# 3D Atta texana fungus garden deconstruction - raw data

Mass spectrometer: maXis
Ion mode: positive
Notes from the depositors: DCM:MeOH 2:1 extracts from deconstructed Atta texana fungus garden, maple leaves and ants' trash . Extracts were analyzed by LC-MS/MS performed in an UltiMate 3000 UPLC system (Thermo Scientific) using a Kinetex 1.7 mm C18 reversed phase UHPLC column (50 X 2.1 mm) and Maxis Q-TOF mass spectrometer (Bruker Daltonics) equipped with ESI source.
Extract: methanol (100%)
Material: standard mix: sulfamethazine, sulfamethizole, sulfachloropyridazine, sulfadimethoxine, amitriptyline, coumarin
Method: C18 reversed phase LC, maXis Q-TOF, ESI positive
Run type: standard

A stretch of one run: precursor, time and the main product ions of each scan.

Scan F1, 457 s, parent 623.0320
540.0059, 100
623.0307, 88
477.9901, 41
558.0182, 29
475.9928, 25
393.9716, 22
455.9865, 21
413.9776, 15
415.9713, 14
541.0127, 13
331.9541, 12
351.9599, 11
289.9414, 8
287.9478, 7

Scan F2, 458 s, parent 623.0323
623.0323, 100
540.0051, 99
477.9897, 43
558.0168, 36
475.9936, 32
393.9705, 26
455.9889, 20
415.9729, 19
413.9778, 17
331.9539, 13
541.0107, 10
478.9883, 8
289.9447, 8
351.9608, 8

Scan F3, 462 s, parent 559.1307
559.1329, 100
301.0571, 30
357.0730, 26
225.0505, 15
299.0656, 14
287.0089, 13
305.0178, 11
355.0710, 10
167.0561, 9
285.0125, 9
286.0135, 8
359.0692, 8
358.0669, 8
418.2978, 8

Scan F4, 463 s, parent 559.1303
559.1312, 100
301.0575, 20
299.0638, 18
357.0675, 14
285.0094, 13
208.0298, 12
302.0609, 11
223.0672, 11
227.0431, 9
198.0908, 8
359.0788, 8
225.0591, 8
203.1777, 7
376.1948, 7

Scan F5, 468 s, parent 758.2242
184.0710, 100
299.0648, 35
167.0549, 29
301.0606, 21
355.0667, 21
359.0316, 20
300.0576, 18
225.0399, 16
281.0549, 14
415.0392, 14
239.0942, 13
356.0822, 10
226.0469, 10
341.0160, 10

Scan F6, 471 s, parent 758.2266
184.0715, 100
299.0603, 27
359.0269, 20
415.0212, 9
187.1525, 9
167.0536, 9
355.0778, 9
360.0269, 8
300.0575, 8
411.3555, 7
149.0404, 7
429.0836, 6
504.1031, 6
226.0408, 5

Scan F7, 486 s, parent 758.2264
184.0737, 100
299.0583, 34
239.0924, 21
429.0897, 20
167.0540, 16
359.0295, 15
355.0674, 13
503.1068, 13
415.0469, 8
504.1130, 8
281.0497, 7
360.0182, 6
356.0676, 6
291.2331, 6

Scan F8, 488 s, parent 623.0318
540.0057, 100
623.0317, 88
477.9901, 45
558.0172, 39
393.9711, 28
455.9861, 24
475.9940, 21
413.9776, 18
415.9717, 15
331.9553, 13
541.0059, 13
351.9604, 10
289.9422, 9
457.9818, 7

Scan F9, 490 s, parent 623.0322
540.0060, 100
623.0314, 76
558.0167, 36
477.9890, 36
393.9709, 27
455.9879, 24
475.9922, 23
413.9772, 17
415.9725, 14
541.0086, 14
331.9557, 13
395.9652, 9
351.9641, 8
457.9821, 7

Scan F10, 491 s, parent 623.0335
540.0060, 100
623.0333, 87
477.9901, 45
558.0164, 31
393.9710, 30
475.9920, 27
455.9885, 25
413.9782, 14
415.9740, 14
331.9528, 10
541.0102, 10
351.9626, 10
289.9434, 9
478.9857, 7

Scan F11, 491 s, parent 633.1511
633.1502, 100
357.0682, 20
224.0623, 20
223.0620, 16
299.0541, 13
225.0476, 12
355.0687, 12
356.0745, 12
301.0588, 10
286.0093, 8
285.0066, 8
226.0676, 8
227.0452, 8
268.9980, 7

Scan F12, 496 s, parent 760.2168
184.0715, 100
299.0610, 36
359.0245, 19
239.0978, 13
167.0572, 12
185.0802, 12
355.0689, 11
240.0930, 10
361.0244, 10
503.1078, 9
341.0270, 8
360.0249, 8
300.0660, 7
416.0403, 7
